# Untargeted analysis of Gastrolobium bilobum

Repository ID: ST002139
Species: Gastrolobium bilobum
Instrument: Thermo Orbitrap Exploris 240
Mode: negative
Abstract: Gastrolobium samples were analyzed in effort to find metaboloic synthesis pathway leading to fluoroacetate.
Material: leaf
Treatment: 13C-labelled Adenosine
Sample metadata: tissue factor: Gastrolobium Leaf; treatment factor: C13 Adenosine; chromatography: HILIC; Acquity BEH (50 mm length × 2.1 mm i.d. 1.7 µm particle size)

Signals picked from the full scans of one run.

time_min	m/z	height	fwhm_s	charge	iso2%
1.59	404.8462	5.4e4	7	-	-
1.60	157.8720	1.3e5	7	-	-
1.60	128.8781	9.3e4	7	-	-
1.60	172.9579	5.6e4	3	-	-
1.60	119.9470	5.0e4	2	-	-
1.60	234.7614	4.9e4	2	-	-
1.60	113.9889	1.2e5	8	-	-
1.60	142.9817	1.0e5	4	-	-
1.60	166.9937	5.6e4	10	-	-
1.60	438.1253	5.1e4	1	-	-
1.60	242.0518	2.2e5	4	-	-
1.60	217.0298	1.9e5	4	-	-
1.60	293.0490	1.0e5	3	-	-
1.60	168.9894	7.2e4	4	-	-
1.60	411.1068	5.6e4	1	-	-
1.60	418.0990	5.5e4	1	-	-
1.60	394.8904	4.9e4	4	-	-
1.60	311.1138	2.8e5	1	-	-
1.60	239.0773	2.4e5	22	-	-
1.60	248.9218	1.3e5	5	-	-
1.60	326.9034	1.2e5	6	-	-
1.60	179.0561	9.7e4	3	-	-
1.60	275.8796	9.1e4	6	-	-
1.61	89.0244	4.8e5	2	-	-
1.61	188.9415	2.5e5	5	1	-
1.61	170.9969	1.5e5	1	-	-
1.61	329.0852	1.3e5	1	-	-
1.61	68.9958	1.3e5	2	-	-
1.61	357.1191	9.4e4	1	-	-
1.61	143.9520	8.8e4	4	-	-
1.61	267.9528	7.3e4	5	-	-
1.61	234.8721	6.5e4	4	-	-
1.61	347.8325	5.0e4	2	-	-
1.61	233.9299	4.6e5	7	1	-
1.61	302.0661	2.3e5	1	-	-
1.61	334.0771	2.3e5	1	-	-
1.61	312.0949	9.5e4	1	-	-
1.61	228.9996	7.9e4	2	-	-
1.61	239.9030	7.7e4	6	-	-
1.61	240.8708	6.7e4	6	-	-
1.61	358.0993	6.4e4	1	-	-
1.61	304.0633	6.0e4	1	-	-
1.61	215.0328	4.4e5	4	-	-
1.61	197.0667	3.6e5	2	1	-
1.61	214.0569	2.2e5	2	-	-
1.61	335.8910	1.9e5	7	-	-
1.61	265.0540	1.7e5	1	-	-
1.61	224.8035	1.1e5	7	-	-
1.61	197.8522	6.4e4	2	-	-
1.61	137.9866	5.8e4	4	-	-
1.61	184.9844	5.8e4	4	-	-
1.61	274.8904	5.3e4	6	-	-
1.61	233.9360	3.1e5	7	-	-
1.61	273.8910	1.4e5	4	-	-
1.61	412.0196	9.9e4	1	-	-
1.61	175.9418	9.5e4	3	-	-
1.61	223.9086	9.2e4	5	-	-
1.61	202.9290	6.4e4	3	-	-
1.62	118.9925	2.5e5	3	-	-
1.62	144.9774	1.2e5	7	-	-
1.62	163.9857	8.3e4	4	-	-
1.62	112.0152	5.9e4	3	-	-
1.62	230.9982	5.3e4	2	-	-
1.62	142.9444	5.0e4	4	-	-
1.62	250.0721	3.9e5	1	-	-
1.62	151.0612	2.3e5	2	-	-
1.62	285.9085	1.1e5	4	-	-
1.62	195.9058	9.3e4	2	-	-
1.62	203.9367	8.8e4	5	-	-
1.62	195.0510	8.1e4	4	-	-
1.62	248.9596	7.3e4	4	-	-
1.62	491.1767	6.5e4	1	-	-
1.62	98.9068	6.5e4	2	-	-
1.62	149.0455	5.2e4	4	-	-
1.62	496.1309	2.5e5	1	-	-
1.62	479.1405	2.0e5	1	-	-
1.62	510.1463	1.6e5	1	-	-
1.62	208.9347	1.3e5	2	-	-
1.62	185.9473	9.6e4	6	-	-
1.62	433.1350	8.1e4	1	-	-
1.62	128.9596	8.1e4	7	-	-
1.62	330.0466	7.7e4	2	-	-
1.62	342.8363	6.0e4	1	-	-
1.62	210.9691	6.0e4	6	-	-
1.62	362.8752	5.9e4	1	-	-
1.62	197.9632	5.6e4	6	-	-
1.62	146.9660	3.0e5	7	-	-
1.62	469.1120	2.8e5	1	1	35
1.62	483.1275	2.3e5	1	-	-
1.62	157.9313	8.9e4	4	-	-
1.62	296.0733	7.4e4	1	-	-
1.62	173.0044	5.6e4	13	-	-
1.63	493.1563	2.5e5	1	-	-
1.63	208.9858	1.0e5	8	-	-
1.63	485.1249	7.5e4	1	-	-
1.63	180.9730	7.4e4	2	-	-
1.63	171.9470	6.9e4	2	-	-
1.63	251.0756	6.5e4	1	-	-
1.63	88.0040	5.1e4	1	-	-
1.63	100.9336	5.9e5	4	-	-
1.63	194.9058	4.5e5	3	-	-
1.63	172.8303	2.9e5	4	-	-
1.63	249.9422	1.4e5	5	-	-
1.63	269.0546	1.2e5	1	-	-
1.63	325.8621	1.2e5	6	-	-
1.63	300.0936	9.7e4	1	-	-
1.63	210.9311	6.6e4	2	-	-
1.63	170.8332	4.9e5	4	-	-
1.63	168.8363	2.9e5	4	-	-
1.63	273.0748	2.9e5	1	-	-
1.63	185.0222	2.6e5	4	-	-
1.63	283.1035	1.9e5	1	-	-
1.63	174.8287	1.3e5	3	-	-
1.63	228.0375	1.1e5	1	-	-
1.63	236.9528	7.6e4	3	-	-
1.63	180.8996	3.2e5	8	-	-
1.63	177.9031	1.5e5	3	-	-
1.63	275.0718	1.2e5	1	-	-
1.63	101.9338	1.1e5	1	-	-
1.63	126.9050	9.4e4	7	-	-
1.63	249.1244	9.3e4	1	-	-
1.63	174.8650	6.7e4	2	-	-
1.63	226.0123	5.8e4	9	-	-
1.63	176.8259	5.4e4	1	-	-
1.63	213.8798	5.6e5	1	-	-
1.63	170.8708	5.5e5	7	-	-
1.63	171.8315	5.1e5	2	-	-
1.63	191.8551	4.0e5	6	-	-
1.63	172.8679	3.5e5	7	-	-
1.63	127.0262	2.7e5	1	-	-
1.63	215.8766	1.9e5	2	-	-
1.63	357.8805	1.7e5	1	-	-
1.63	126.8810	1.4e5	1	-	-
1.63	173.8288	1.1e5	1	-	-
1.63	248.8871	9.8e4	2	-	-
1.63	102.9568	9.4e4	2	-	-
1.63	321.9035	9.2e4	1	-	-
1.63	238.8582	7.6e4	2	-	-
1.63	240.8552	6.8e4	1	-	-
1.63	255.9268	6.3e4	4	-	-
1.64	165.8367	1.2e5	1	-	-
1.64	359.8774	1.2e5	1	-	-
1.64	318.8298	7.9e4	1	-	-
1.64	316.8329	6.3e4	1	-	-
1.64	267.8478	6.4e5	1	-	-
1.64	265.8863	2.5e5	1	-	-
1.64	319.8262	2.0e5	1	-	-
1.64	298.8691	1.7e5	1	-	-
1.64	295.8739	1.1e5	1	-	-
1.64	68.9959	1.1e5	1	-	-
1.64	192.9001	1.0e5	1	-	-
1.64	217.8656	5.5e5	1	-	-
1.64	184.8685	3.3e5	2	-	-
1.64	218.9653	2.6e5	1	-	-
1.65	161.8499	5.9e5	1	-	-
1.65	203.8444	5.8e5	1	-	-
1.65	163.8469	5.7e5	1	-	-
1.65	183.8346	5.1e5	1	-	-
1.65	413.6497	4.7e5	1	-	-
1.65	438.6640	4.1e5	1	-	-
1.65	116.9285	4.9e5	1	-	-
1.65	211.8309	4.0e5	1	-	-
1.65	223.9003	3.3e5	1	-	-
1.65	127.8704	2.7e5	1	-	-
1.65	177.8450	2.1e5	1	-	-
1.65	94.9251	4.5e5	1	-	-
1.65	72.9431	2.8e5	1	-	-
1.65	70.9461	4.0e5	1	-	-
1.66	142.9729	3.5e5	1	-	-
1.66	222.8505	3.8e5	1	-	-
1.66	177.8368	4.1e5	1	-	-
1.66	220.8457	2.8e5	1	-	-
1.66	335.7968	3.4e5	1	-	-
1.67	220.8536	5.1e5	1	-	-
1.67	170.8481	4.1e5	2	-	-
1.67	184.8771	3.2e5	1	-	-
1.67	215.8767	2.5e5	1	-	-
1.67	196.8769	2.5e5	1	-	-
1.67	151.8741	5.9e5	1	-	-
1.67	136.8917	2.8e5	2	-	-
1.67	110.8990	4.9e5	1	-	-
1.67	223.8396	4.6e5	2	-	-
1.67	217.8503	3.0e5	1	-	-
1.67	254.8263	2.5e5	1	-	-
1.68	227.0603	5.4e5	1	-	-
1.68	134.8652	4.7e5	2	-	-
1.68	118.9308	3.6e5	1	-	-
1.68	454.7763	1.1e5	0	-	-
1.69	287.0440	3.1e5	1	-	-
1.69	371.0053	7.5e4	1	-	-
1.69	229.1557	5.3e4	2	-	-
1.69	79.0176	5.0e4	2	-	-
1.69	801.6491	7.8e4	1	-	-
1.69	843.6313	5.8e4	1	1	-
1.69	760.6684	5.5e4	1	-	-
1.70	550.7648	1.6e5	2	-	-
1.70	300.8784	5.9e4	1	-	-
1.70	266.9501	5.8e4	2	-	-
1.70	885.6110	5.7e4	1	-	-
1.70	464.8050	6.4e5	2	1	35
1.70	548.7664	3.8e5	2	-	-
1.70	632.7276	1.7e5	2	-	-
1.70	634.7261	8.6e4	2	-	-
1.70	800.6508	8.3e4	1	-	-
1.70	758.6698	6.0e4	1	-	-
1.70	759.6696	5.7e4	1	-	-
1.70	886.6094	5.3e4	1	-	-
1.70	716.6891	8.7e4	2	1	55
1.70	842.6320	6.6e4	1	-	-
1.70	164.0718	5.6e4	1	-	-
1.70	802.6489	5.4e4	1	-	-
1.70	120.0316	2.0e5	3	-	-
1.70	248.0331	6.0e4	1	-	-
1.71	479.1407	1.5e5	1	1	-
1.71	456.7739	5.4e4	1	-	-
1.72	370.8149	1.3e5	1	-	-
1.72	286.8536	1.6e5	1	-	-
1.72	288.8509	9.1e4	2	-	-
1.72	532.7925	8.9e4	1	-	-
1.72	223.7983	7.3e4	1	-	-
1.72	372.8124	6.8e4	1	-	-
1.72	221.8005	5.4e4	1	-	-
1.72	142.8967	5.1e4	1	-	-
1.72	288.0838	3.4e5	1	1	-
1.72	242.0783	2.7e5	1	1	-
1.72	448.8310	1.1e5	2	-	-
1.72	454.7764	6.6e4	1	-	-
1.72	442.8128	6.5e4	2	-	-
1.72	438.8026	5.2e4	2	-	-
1.72	364.8698	1.7e5	4	-	-
1.72	462.1648	1.4e5	1	-	-
1.72	182.9992	5.1e4	1	-	-
1.73	61.9884	5.7e5	1	-	-
1.73	195.0511	1.5e5	5	-	-
1.73	196.9469	1.4e5	5	-	-
1.73	446.1912	5.9e4	1	-	-
1.73	182.0320	1.9e5	1	-	-
1.73	149.0455	8.9e4	2	-	-
1.73	156.0667	5.7e4	1	-	-
1.74	204.0302	4.9e5	1	1	-
1.74	203.0224	2.5e5	1	-	-
1.74	354.8410	7.6e4	3	-	-
1.74	89.0244	5.7e5	1	-	-
1.74	68.9957	1.2e5	1	-	-
1.74	104.9538	7.1e4	3	-	-
1.74	100.9336	5.6e5	5	-	-
1.74	93.0079	4.9e5	2	-	-
1.74	144.9235	4.7e5	6	-	-
1.74	143.0462	2.7e5	1	1	-
1.74	347.0708	2.5e5	1	1	-
1.74	185.0222	1.3e5	3	-	-
1.74	270.8796	1.1e5	3	-	-
1.74	160.8421	8.8e4	3	-	-
1.74	165.0225	8.5e4	2	-	-
1.74	279.0834	4.7e5	1	1	7
1.74	296.0736	4.3e5	1	1	-
1.74	133.0506	2.9e5	1	-	-
1.74	145.9235	1.0e5	1	-	-
1.74	162.8391	9.1e4	3	-	-
1.74	187.0378	7.5e4	1	-	-
1.74	276.0174	6.9e4	1	-	-
1.74	236.0878	6.3e4	1	-	-
1.74	317.0208	6.1e4	1	-	-
1.74	319.1332	5.6e4	1	-	-
1.74	251.0204	5.2e4	1	-	-
1.74	311.0497	5.0e4	1	-	-
1.75	89.0244	6.1e5	2	-	-
1.75	218.0306	1.4e5	2	-	-
1.75	197.0666	1.2e5	1	-	-
1.75	411.1062	7.8e4	1	-	-
1.75	232.1192	7.6e4	1	-	-
1.75	151.0612	7.2e4	1	-	-
1.75	338.8670	6.9e4	3	-	-
1.75	187.0193	6.4e4	1	-	-
1.75	250.9818	6.1e4	1	-	-
1.75	421.1352	1.7e5	1	-	-
1.75	142.0510	1.2e5	1	-	-
1.75	172.8679	8.0e4	3	-	-
1.75	274.8900	7.6e4	5	-	-
1.75	101.9338	6.0e4	6	-	-
1.75	145.9497	5.5e4	3	-	-
1.76	170.8708	9.4e4	4	-	-
1.76	185.0932	5.0e4	1	-	-
1.76	157.8719	1.4e5	2	-	-
1.76	416.8831	9.2e4	5	-	-
1.76	280.9084	2.5e5	5	-	-
1.76	180.8996	1.4e5	10	-	-
1.76	358.8513	1.0e5	4	-	-
1.76	432.8573	9.4e4	3	-	-
1.76	421.2092	6.3e4	1	-	-
1.76	310.1146	5.7e4	1	-	-
1.77	341.0878	2.1e5	1	-	-
1.77	348.8959	2.0e5	5	-	-
1.77	342.8773	1.6e5	6	-	-
1.77	254.9057	6.6e4	5	-	-
1.77	296.9815	1.2e5	12	-	-
1.77	426.8386	1.2e5	3	-	-
1.77	182.9844	9.0e4	2	-	-
1.78	366.0458	1.8e5	1	1	-
1.78	434.0332	1.6e5	1	-	-
1.78	328.0898	1.4e5	1	-	-
1.78	418.0590	1.2e5	1	-	-
1.78	345.0802	8.3e4	1	-	-
1.78	287.1010	5.0e4	1	-	-
1.78	158.0459	4.9e4	1	-	-
1.78	187.9418	3.8e5	1	-	-
1.78	350.0719	2.9e5	1	1	-
1.78	161.0455	1.6e5	2	-	-
1.78	318.0612	1.3e5	1	-	-
1.78	233.9298	1.1e5	1	-	-
1.78	276.0176	1.0e5	1	-	-
1.78	183.0158	9.1e4	1	-	-
1.78	329.0877	8.0e4	1	-	-
1.78	196.9943	7.9e4	3	-	-
1.78	502.0207	7.4e4	1	-	-
1.78	227.0786	6.2e4	1	-	-
1.79	232.9319	3.9e5	1	1	-
1.79	142.9818	2.4e5	5	-	-
1.79	229.9372	1.7e5	1	-	-
1.79	191.0198	1.5e5	2	-	-
1.79	99.0087	9.0e4	1	-	-
1.79	325.1077	8.1e4	1	-	-
1.79	237.0253	5.6e4	4	-	-
1.79	356.0989	1.1e5	1	-	-
1.79	187.0975	9.7e4	1	-	-
1.79	305.0127	6.1e4	2	-	-
1.79	188.9418	6.0e4	2	-	-
1.79	226.9964	1.7e5	2	-	-
1.79	210.9314	1.2e5	3	-	-
1.79	160.0616	7.9e4	2	-	-
1.79	210.9692	6.6e4	4	-	-
1.79	88.0040	6.3e4	2	-	-
1.79	265.1194	5.3e4	1	-	-
1.79	187.0379	5.1e5	1	-	-
1.79	151.0612	4.7e5	1	-	-
1.79	194.9058	2.0e5	6	-	-
1.79	189.0350	1.6e5	1	-	-
1.79	265.0540	1.1e5	1	-	-
1.79	371.0981	9.4e4	1	-	-
1.79	227.0579	8.0e4	2	-	-
1.79	242.9998	7.1e4	3	-	-
1.79	322.8932	5.3e4	4	-	-
1.80	197.0666	5.1e5	1	1	-
1.80	208.9346	2.5e5	3	-	-
1.80	116.9285	2.2e5	11	-	-
1.80	389.1123	1.5e5	1	-	-
1.80	379.0836	5.6e4	1	-	-
1.80	119.9470	5.2e4	6	-	-
1.80	264.9345	2.8e5	10	-	-
1.80	174.9539	1.1e5	6	-	-
1.80	273.8913	7.7e4	4	-	-
1.80	235.9536	7.4e4	6	-	-
1.80	188.9332	6.1e4	8	-	-
1.80	182.8967	5.9e4	2	-	-
1.80	184.9159	5.3e4	9	-	-
1.80	410.8649	1.6e5	5	-	-
1.80	112.0153	6.6e4	10	-	-
1.80	443.1196	3.1e5	1	1	-
1.80	224.8035	1.3e5	2	-	-
1.80	478.8519	7.1e4	2	-	-
1.81	533.1514	2.3e5	1	1	-
1.81	384.0724	1.7e5	1	-	-
1.81	310.1143	7.9e4	1	-	-
1.81	119.0350	3.4e5	1	-	-
1.81	146.9386	2.9e5	11	-	-
1.81	523.1224	1.0e5	1	-	-
1.81	202.0739	6.8e4	2	-	-
1.81	241.0466	2.9e5	2	-	-
1.81	101.0245	1.4e5	1	-	-
1.81	435.0910	2.6e5	1	1	-
1.81	245.9842	8.0e4	4	-	-
1.81	210.9833	6.6e4	4	-	-
1.81	366.0958	5.2e4	1	-	-
1.82	330.1195	1.9e5	1	1	-
1.82	170.8709	8.9e4	2	-	-
1.82	503.0782	7.7e4	1	-	-
1.82	335.8910	7.2e4	7	-	-
1.82	288.0851	1.2e5	1	-	-
1.82	220.9596	9.8e4	6	-	-
1.82	192.9288	7.5e4	6	-	-
1.82	98.9719	2.6e5	11	-	-
1.82	356.0730	6.5e4	1	-	-
1.82	150.0421	6.0e4	1	-	-
1.83	182.0459	3.1e5	1	-	-
1.83	160.0074	1.5e5	1	-	-
1.83	351.0561	8.9e4	1	-	-
1.83	174.0170	8.4e4	1	-	-
1.83	208.9859	8.1e4	3	-	-
1.83	326.1109	6.9e4	1	-	-
1.83	318.0209	6.6e4	1	-	-
1.83	102.9488	5.5e4	8	-	-
1.83	129.0193	2.4e5	1	-	-
1.83	244.9854	1.6e5	15	-	-
1.83	497.0706	7.4e4	2	-	-
1.83	367.0639	6.0e4	1	-	-
1.83	118.9925	4.2e5	1	-	-
1.83	80.9748	3.2e5	10	-	-
1.83	481.0965	2.8e5	1	1	-
1.83	233.9364	6.2e4	1	-	-
1.83	549.0843	5.6e4	1	-	-
